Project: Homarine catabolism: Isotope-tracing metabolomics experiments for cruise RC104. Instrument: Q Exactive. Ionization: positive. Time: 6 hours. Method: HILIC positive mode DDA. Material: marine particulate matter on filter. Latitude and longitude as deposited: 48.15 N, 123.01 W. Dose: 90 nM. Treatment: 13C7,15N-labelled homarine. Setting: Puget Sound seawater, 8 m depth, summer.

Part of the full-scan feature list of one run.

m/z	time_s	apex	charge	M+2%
409.8804	771	8.0e3	-	-
135.0419	771	6.7e3	-	-
179.0638	771	6.6e3	-	-
94.5462	773	5.0e4	-	-
140.0108	774	6.7e3	-	-
846.3085	775	2.2e4	1	-
361.9192	775	1.2e4	-	-
133.0636	775	8.2e3	-	-
384.3585	775	6.6e3	-	-
496.9177	777	1.2e4	-	-
216.1219	777	9.6e3	-	-
223.0564	777	7.6e3	-	-
109.0764	777	7.1e3	-	-
230.2479	777	6.8e3	-	-
434.1870	778	5.7e4	1	-
95.0496	778	3.4e4	-	-
462.2182	778	2.2e4	-	-
439.1424	778	1.5e4	-	-
325.0432	778	1.2e4	-	-
99.9878	778	1.2e4	-	-
222.9526	778	1.1e4	-	-
368.9578	778	9.1e3	-	-
327.9179	778	8.0e3	-	-
439.1297	778	6.7e3	-	-
137.9804	780	1.2e4	-	-
164.9814	780	1.1e4	-	-
228.2323	780	9.7e3	-	-
417.1602	781	8.5e3	-	-
217.1071	781	6.6e3	-	-
115.0594	783	6.8e3	-	-
94.5467	784	4.1e4	-	-
90.0555	784	9.5e3	-	-
311.9662	784	8.5e3	-	-
95.0860	784	7.2e3	-	-
170.0118	785	2.3e4	-	-
317.9295	785	9.1e3	-	-
122.9700	785	8.4e3	-	-
144.0519	785	6.7e3	-	-
267.9764	787	1.7e4	-	-
467.8714	787	7.2e3	-	-
